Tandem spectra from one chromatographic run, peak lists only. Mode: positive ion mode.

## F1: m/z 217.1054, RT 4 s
(80.9478,1.4) (89.0600,2.9) (101.0602,1.4)
(111.0439,5.2) (129.0546,1.9) (131.0012,4.7)
(149.0124,14.8) (155.0704,6.9) (157.0263,8.3)
(167.0235,2.3) (173.0811,8.8) (176.9336,2.3)
(177.0073,8.7) (192.9494,1.6) (193.9470,1.7)
(194.9439,29.8) (199.0980,1.4) (217.1052,100.0)

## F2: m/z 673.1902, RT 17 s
(125.0210,52.0) (126.0244,3.1) (138.0551,3.8)
(184.0945,100.0) (185.0980,9.7) (204.0870,2.9)
(288.0470,1.5) (330.0583,16.7) (331.0613,2.7)
(331.1002,1.4) (332.0591,1.7) (365.1055,4.0)
(381.0796,35.3) (382.0828,6.4) (383.0790,4.5)
(485.3035,3.8) (486.3089,1.4) (673.1993,8.5)

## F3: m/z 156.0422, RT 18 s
(74.0967,3.4) (83.0605,3.3) (93.0448,2.1)
(95.0604,7.1) (100.0243,1.2) (110.0713,100.0)
(111.0680,1.1) (111.0747,5.9) (130.0629,1.8)
(133.0345,1.3) (156.0422,18.5)

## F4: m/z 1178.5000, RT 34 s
(84.0445,3.4) (96.0443,3.5) (98.0601,3.2)
(126.0550,25.7) (138.0550,100.0) (139.0581,5.6)
(144.0655,8.0) (168.0657,40.8) (186.0762,21.4)
(187.1443,9.0) (204.0868,41.2) (215.1391,3.6)
(216.0983,10.1) (217.0821,8.3) (234.1086,15.6)
(366.1398,29.7) (367.1439,2.8) (448.2392,7.3)

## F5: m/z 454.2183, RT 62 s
(104.0706,6.8) (121.0283,3.1) (123.0438,3.6)
(129.1024,6.0) (130.0654,3.4) (136.0758,3.2)
(139.0389,9.8) (140.0682,9.3) (188.0705,9.5)
(227.0793,19.6) (249.0614,3.0) (274.0925,7.1)
(308.1572,40.7) (309.1609,7.5) (350.1255,3.6)
(350.1690,100.0) (351.1716,21.4) (454.2183,14.8)

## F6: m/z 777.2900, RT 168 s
(89.0598,3.7) (165.0910,3.0) (241.1336,31.2)
(242.1364,4.9) (243.1128,15.0) (255.1125,2.6)
(257.1275,2.7) (271.1442,4.1) (285.1228,25.5)
(286.1252,4.1) (299.1384,100.0) (300.1419,20.1)
(301.1173,2.9) (301.1532,5.9) (303.1333,16.1)
(457.1610,6.5) (475.1711,43.0) (476.1754,8.0)

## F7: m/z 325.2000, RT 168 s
(81.0700,80.7) (83.0493,76.4) (93.0700,75.1)
(95.0855,85.8) (99.0440,83.5) (107.0855,67.0)
(109.0648,61.9) (119.0855,63.8) (123.0804,64.8)
(125.0963,56.1) (135.0805,57.4) (137.0961,55.1)
(139.0753,54.1) (149.0962,58.6) (163.1117,62.4)
(289.1791,100.0) (307.1891,82.0) (325.1976,89.0)

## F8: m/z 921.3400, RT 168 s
(84.0444,2.0) (86.0965,2.1) (227.1182,5.5)
(241.1344,1.6) (253.1336,6.9) (269.1290,2.3)
(271.1083,1.8) (279.1133,9.6) (297.1227,100.0)
(298.1259,14.0) (299.1385,13.7) (339.1328,13.6)
(473.1587,8.6) (523.2340,5.2) (583.2558,18.3)
(584.2546,6.9) (741.2755,2.7) (759.2823,4.3)

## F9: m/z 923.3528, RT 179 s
(224.1070,3.3) (239.1172,1.3) (241.1337,42.9)
(242.1377,6.0) (271.1453,2.5) (281.1274,2.3)
(283.1449,2.0) (297.1238,1.4) (299.1385,100.0)
(300.1417,17.4) (301.1538,2.5) (443.1789,6.1)
(457.1599,7.3) (458.1629,1.2) (461.1928,15.8)
(462.1979,4.5) (475.1713,63.2) (476.1744,12.6)

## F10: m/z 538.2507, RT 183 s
(81.0701,23.5) (93.0698,13.9) (95.0856,22.9)
(105.0699,10.3) (107.0856,18.4) (109.1011,20.2)
(119.0856,14.2) (121.1010,16.3) (123.0804,10.2)
(125.0961,12.9) (133.1008,14.9) (135.1166,11.8)
(145.1011,11.9) (147.1167,11.7) (159.1168,11.2)
(165.0909,12.6) (520.2401,16.8) (538.2506,100.0)

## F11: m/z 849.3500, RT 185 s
(89.0599,1.2) (133.0863,1.3) (241.1341,2.8)
(271.1450,1.5) (299.1384,100.0) (300.1418,14.7)
(413.1705,1.6) (431.1814,11.9) (432.1830,1.9)

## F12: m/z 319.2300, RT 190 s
(69.0702,61.4) (71.0859,57.6) (81.0701,76.5)
(91.0542,100.0) (93.0699,66.7) (95.0855,66.2)
(99.0804,68.8) (105.0698,49.7) (109.1011,41.5)
(117.0697,41.3) (119.0856,45.3) (123.0805,55.6)
(125.0960,54.7) (131.0857,53.0) (145.1012,59.7)
(151.0755,76.9) (165.0912,42.9) (301.2153,81.8)

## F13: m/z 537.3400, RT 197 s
(67.0545,31.3) (81.0701,60.0) (89.0597,30.7)
(93.0700,42.5) (95.0856,63.1) (107.0855,56.6)
(109.1012,52.2) (119.0853,45.6) (121.1013,41.8)
(123.1169,34.1) (125.0962,50.2) (126.0217,32.8)
(133.1009,38.4) (145.1014,31.5) (149.0966,30.0)
(184.0733,45.0) (299.1384,53.4) (537.3445,100.0)

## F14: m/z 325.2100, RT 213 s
(67.0546,63.6) (79.0544,76.4) (81.0701,95.5)
(91.0542,56.0) (93.0699,100.0) (95.0855,86.6)
(105.0699,68.7) (107.0854,69.9) (109.1013,63.7)
(119.0855,78.6) (121.1011,83.7) (131.0855,75.1)
(133.1012,67.1) (145.1011,59.5) (147.1169,51.5)
(151.0753,71.0) (179.1067,79.4) (289.1775,63.9)

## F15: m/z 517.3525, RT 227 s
(67.0546,9.9) (69.0702,7.4) (81.0700,16.2)
(93.0699,11.2) (95.0856,16.9) (104.1070,15.5)
(107.0856,12.0) (109.1012,11.7) (119.0858,8.1)
(121.1013,11.3) (125.0963,12.7) (126.0218,8.6)
(133.1016,8.2) (135.1171,8.5) (184.0733,12.7)
(277.2166,7.5) (293.2106,12.8) (517.3559,100.0)

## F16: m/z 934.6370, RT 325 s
(55.0548,30.6) (73.0651,100.0) (74.0685,3.3)
(106.0652,4.4) (127.1118,4.4) (132.0444,16.1)
(145.1224,5.3) (150.0551,21.1) (225.1024,1.5)
(269.0919,4.5) (323.1378,4.5) (341.1498,55.5)
(342.1530,8.4) (413.2069,15.3) (414.2093,3.2)
(447.3467,1.7) (485.2649,7.5) (486.2686,2.1)

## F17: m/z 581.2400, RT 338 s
(225.1022,10.8) (226.0736,6.8) (229.0974,5.7)
(241.0972,59.4) (242.1004,7.6) (253.0971,66.0)
(254.1008,9.6) (255.1133,8.9) (281.2947,8.3)
(282.2790,19.5) (283.1074,100.0) (284.1107,17.4)
(295.1072,49.0) (296.1103,8.5) (297.1223,16.0)
(299.1384,28.8) (463.2131,6.0) (537.2473,5.7)

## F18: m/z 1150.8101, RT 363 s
(55.0548,29.2) (73.0651,100.0) (74.0683,2.5)
(91.9242,2.1) (132.0444,10.9) (145.1226,4.1)
(150.0553,14.0) (225.1024,2.2) (269.0935,3.9)
(323.1378,3.0) (341.1503,41.9) (342.1559,4.0)
(388.8171,2.8) (395.1952,4.6) (413.2059,11.9)
(485.2645,2.9) (582.8994,2.6) (908.1082,2.7)

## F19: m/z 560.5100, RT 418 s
(72.0587,2.6) (84.0491,2.8) (119.9073,3.0)
(189.2096,2.5) (395.1503,3.1) (427.6779,2.9)
(427.7467,3.1) (560.5065,100.0)

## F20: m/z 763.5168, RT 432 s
(59.0609,34.4) (60.0449,10.5) (101.0710,100.0)
(102.0744,3.2)

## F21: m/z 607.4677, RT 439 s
(59.0496,1.9) (87.0441,5.3) (325.2112,100.0)
(326.2147,19.1) (327.2268,74.3) (328.2296,13.0)
(607.4673,49.9)

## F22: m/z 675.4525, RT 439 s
(57.0340,3.6) (59.0497,23.6) (87.0445,2.9)
(117.0911,4.2) (117.9144,1.8) (124.9496,1.8)
(278.2926,2.2) (281.2476,4.4) (325.2112,100.0)
(326.2128,15.4) (327.2268,88.4) (328.2298,12.4)
(607.4678,73.7) (608.4699,32.3)

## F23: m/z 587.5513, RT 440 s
(59.9951,1.7) (64.9777,2.4) (89.0609,2.3)
(90.9769,3.2) (133.9643,2.2) (281.2471,8.8)
(320.0306,2.1) (327.9672,2.1) (340.8065,2.1)
(587.5504,100.0)

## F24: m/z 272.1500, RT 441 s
(64.9777,1.6) (90.9769,2.9) (104.0084,1.2)
(124.0867,4.7) (135.0028,7.3) (148.0867,4.6)
(149.0709,4.0) (162.9981,9.1) (213.1136,1.3)
(214.0971,1.2) (229.1172,1.1) (230.1401,45.8)
(231.1230,20.3) (231.1429,6.0) (232.0695,19.4)
(232.1265,1.1) (254.2465,1.7) (272.1500,100.0)

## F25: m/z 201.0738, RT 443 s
(59.0608,1.5) (90.9767,100.0) (91.9802,1.3)
(100.0756,1.6) (119.0603,1.2) (120.0559,1.2)
(128.1432,7.7) (144.0802,1.1) (160.0870,4.8)
(160.0989,1.4) (161.0690,4.8) (161.0820,3.5)
(161.0948,2.3) (162.0913,1.1) (174.1033,1.7)
(184.0449,2.1) (184.0870,1.2) (201.0732,66.3)

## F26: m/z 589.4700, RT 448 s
(51.0536,34.0) (59.0495,36.9) (62.0608,47.9)
(81.0702,67.9) (89.0598,58.9) (95.0858,72.6)
(99.0118,47.9) (146.1779,43.1) (162.9982,51.7)
(288.7070,49.5) (306.2784,100.0) (308.2938,71.7)
(422.3054,52.5)

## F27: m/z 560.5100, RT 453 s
(54.0555,4.2) (76.0144,4.3) (184.9458,4.7)
(185.9589,4.7) (255.2318,43.1) (256.2334,5.2)
(310.2924,6.3) (378.7397,6.0) (519.4387,30.9)
(560.5129,100.0)

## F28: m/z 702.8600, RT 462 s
(86.0965,1.1) (90.9767,43.1) (158.9641,50.9)
(159.9674,1.1) (184.0733,13.8) (226.9516,100.0)
(227.9554,3.2) (294.9380,4.3) (362.9265,14.7)
(430.9134,3.1)

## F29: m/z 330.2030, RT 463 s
(57.9353,12.0) (124.0870,60.4) (148.0869,13.4)
(165.1136,50.2) (166.0977,14.5) (182.8885,12.2)
(199.8906,7.7) (204.8726,18.0) (207.1241,74.0)
(208.1277,9.2) (222.8836,8.2) (226.8778,55.5)
(244.8889,43.7) (264.8726,16.5) (265.8748,10.1)
(266.8730,100.0) (282.8832,7.9) (284.8834,62.0)

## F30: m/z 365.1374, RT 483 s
(57.0705,5.4) (90.9768,14.1) (138.0546,11.1)
(365.1357,100.0)

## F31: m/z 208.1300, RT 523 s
(73.0287,4.2) (81.0701,3.9) (84.9598,100.0)
(87.0440,10.3) (93.0700,3.7) (102.9704,17.1)
(105.0335,9.0) (120.9808,4.3) (121.0648,4.2)
(123.0805,7.2) (125.9862,23.7) (143.9968,46.6)
(149.0598,49.6) (149.0962,7.2) (150.0649,7.9)
(151.1118,4.2) (184.9695,32.9) (208.1332,44.3)

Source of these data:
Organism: Homo sapiens
MS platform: Q Exactive
Method: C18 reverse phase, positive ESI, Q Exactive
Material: feces
Time: day 8
Extract: ethanol-water (9:1)
